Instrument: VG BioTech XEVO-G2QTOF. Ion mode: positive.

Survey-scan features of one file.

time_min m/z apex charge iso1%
5.90 1053.487 2.9e3 - -
5.90 415.227 1.0e3 - -
5.91 123.080 5.3e3 - -
5.91 301.180 9.2e2 - -
5.91 1133.427 8.3e2 - -
5.92 570.228 8.0e2 - -
5.93 623.196 8.2e2 - -
5.93 569.212 8.2e2 - -
5.99 158.961 1.2e3 - -
6.03 485.254 1.3e3 1 35
6.18 569.237 8.7e2 1 36
6.19 171.101 2.7e3 1 16
6.19 226.180 1.4e3 1 16
6.26 551.234 2.7e3 - -
6.26 471.276 1.6e3 1 28
6.26 125.097 1.2e3 1 10
6.27 169.086 6.9e3 1 10
6.27 123.080 9.2e2 - -
6.31 551.235 7.9e2 - -
6.51 435.255 8.2e2 - -
6.52 171.102 2.2e3 1 11
6.70 423.289 1.0e3 1 31
6.70 689.354 8.3e2 1 41
6.72 423.291 1.7e3 - -
6.87 532.325 1.3e3 - -
6.87 975.549 1.3e3 - -
6.88 1012.509 8.4e2 - -
6.88 532.331 1.6e3 - -
6.89 470.263 4.6e3 - -
6.89 504.297 2.6e3 - -
6.89 123.080 1.5e3 - -
6.89 425.305 1.2e3 1 33
6.89 434.243 8.1e2 - -
6.89 265.159 1.9e3 - -
6.89 169.086 9.0e3 1 12
6.89 975.538 3.1e3 1 25
6.89 1012.491 2.4e3 - -
6.89 451.240 9.6e2 - -
6.90 304.120 1.0e3 - -
6.90 469.259 1.4e4 - -
6.90 283.607 2.1e3 2 33
6.90 433.238 2.0e3 - -
6.90 284.605 8.5e2 - -
6.90 471.262 8.2e2 1 20
6.90 973.532 1.5e4 1 63
6.90 283.170 7.0e3 1 23
6.90 525.227 2.6e3 1 34
6.90 125.096 2.0e3 1 9
6.90 301.180 4.5e3 1 24
6.90 1013.491 1.3e3 - -
6.90 471.267 8.5e2 - -
6.90 1011.488 3.9e3 - -
6.90 451.249 1.8e3 - -
6.90 995.514 9.9e2 - -
6.91 515.228 8.2e2 2 56
6.93 532.327 1.4e3 - -
6.94 470.267 9.5e2 - -
6.96 158.153 8.4e2 1 12
7.22 433.238 1.4e3 - -
7.24 433.236 1.4e3 - -
7.40 435.253 9.8e2 1 27
7.45 177.054 7.2e3 1 14
7.45 149.023 6.4e3 - -
7.63 209.060 1.1e3 - -
7.96 453.264 1.0e3 - -
7.97 285.186 8.8e2 - -
7.97 169.086 1.3e3 1 14
8.66 184.985 8.7e2 - -
9.01 184.985 8.0e2 - -
9.04 184.985 8.2e2 - -
9.11 520.336 1.1e3 - -
9.14 520.340 1.6e3 - -
9.15 520.341 1.1e3 - -
9.23 184.985 9.7e2 - -
9.50 184.985 9.2e2 - -
9.51 139.987 8.6e2 - -
9.59 184.985 1.1e3 - -
9.61 184.986 8.5e2 - -
9.67 184.985 8.1e2 - -
9.84 496.339 8.5e2 - -
10.09 149.023 1.4e3 1 12
10.11 184.985 1.1e3 1 12
10.12 111.521 8.1e2 - -
10.27 283.263 9.0e2 - -
10.48 283.264 9.5e2 - -
10.53 283.262 9.5e2 - -
10.58 90.506 8.1e2 - -
10.72 139.988 8.5e2 - -
10.73 184.986 1.4e3 - -
10.73 90.506 9.5e2 - -
10.73 112.018 2.4e3 - -
10.73 111.020 6.1e3 - -
10.82 494.813 1.3e3 - -
10.82 283.266 1.1e3 - -
10.85 280.264 2.6e3 - -
10.85 263.237 1.3e3 - -
10.89 281.247 1.2e3 - -
10.90 267.269 7.2e3 1 22
10.90 679.441 7.9e2 - -
10.93 352.319 1.5e3 - -
10.93 281.239 9.6e2 - -
10.94 149.021 9.4e2 - -
10.94 279.233 8.0e2 - -
10.95 268.272 1.5e3 - -
10.96 284.267 1.3e3 - -
10.96 149.023 1.0e3 - -
10.96 591.390 8.0e2 - -
10.97 377.324 8.2e2 - -
10.97 283.264 6.4e3 - -
10.98 268.271 9.7e2 - -
11.00 637.308 1.9e3 - -
11.01 356.347 9.4e2 - -
11.02 339.347 2.1e3 1 18
11.02 149.023 8.6e2 - -
11.02 171.149 9.4e2 - -
11.03 281.248 1.8e3 - -
11.04 338.342 1.0e4 - -
11.04 356.352 1.2e3 1 23
11.05 339.345 2.3e3 - -
11.08 256.264 6.9e3 1 20
11.08 85.076 1.3e3 - -
11.09 270.279 2.5e3 1 26
11.10 190.957 4.7e3 - -
11.10 622.275 2.3e3 - -
11.10 620.265 2.9e3 - -
11.10 147.931 4.3e3 - -
11.10 149.930 3.8e3 - -
11.10 621.272 6.9e3 - -
11.11 265.253 1.7e3 1 16
11.12 282.279 3.4e4 1 22
11.13 144.982 1.5e3 - -
11.14 224.165 5.6e3 - -
11.14 188.957 4.9e3 1 6
11.14 338.344 8.5e2 - -
11.18 592.267 1.3e3 - -
11.19 593.275 5.2e3 1 40
11.19 226.181 9.2e2 - -
11.19 271.274 4.8e3 1 18
11.20 171.149 9.5e2 1 14
11.20 225.168 9.9e2 - -
11.22 101.071 3.1e3 1 6
11.26 104.107 8.6e2 - -
11.29 422.303 1.4e3 - -
11.30 338.342 4.6e3 - -
11.30 384.347 1.7e3 1 26
11.30 339.345 1.2e3 - -
11.33 85.077 1.1e3 - -
11.35 142.122 2.8e3 - -
11.35 128.107 1.4e3 - -
11.40 607.292 1.4e4 1 41
11.40 645.248 1.1e3 1 46
11.40 606.285 2.1e3 - -
11.47 310.311 5.2e3 - -
11.47 311.310 1.4e3 - -
11.47 281.295 3.4e3 1 23
11.47 284.295 1.3e3 1 26
11.47 311.314 9.4e2 1 12
11.48 392.279 8.1e2 - -
11.49 430.243 9.6e2 - -
11.49 391.284 4.4e3 1 29
11.50 149.023 1.7e3 - -
11.50 336.326 3.0e3 - -
11.50 429.241 2.9e3 1 29
11.52 941.609 8.5e2 - -
11.53 941.624 8.3e2 1 57
11.54 182.985 9.9e2 - -
11.54 765.513 1.5e3 - -
11.55 677.465 1.2e3 - -
11.55 809.542 9.2e2 1 53
11.55 853.565 8.0e2 - -
11.56 656.533 8.5e2 1 37
11.56 677.462 1.8e3 1 44
11.57 633.438 1.5e3 1 39
11.58 589.423 1.0e3 - -
11.58 765.529 1.2e3 1 40
11.59 785.463 2.4e3 - -
11.59 721.488 1.8e3 - -
11.59 612.502 8.2e2 - -
11.59 589.410 1.3e3 - -
11.59 786.468 1.0e3 - -
11.59 457.334 8.0e2 - -
11.60 545.382 1.4e3 - -
11.60 765.525 9.5e2 - -
11.61 501.358 1.1e3 - -
11.62 785.479 8.4e2 1 34
11.65 765.509 1.0e3 1 27
11.70 419.315 8.7e2 1 33
11.85 813.491 1.3e3 - -
11.88 321.314 1.5e3 1 29
11.89 338.341 5.7e4 1 26
11.89 228.195 1.4e3 1 18
11.90 245.114 8.3e2 - -
11.98 793.550 9.0e2 - -
12.00 338.340 1.3e3 1 20
12.00 749.518 9.1e2 1 34
12.00 705.493 9.1e2 - -
12.01 338.343 1.0e3 - -
12.01 661.463 8.4e2 1 42
12.10 465.333 2.4e3 - -
12.12 427.378 1.3e3 - -
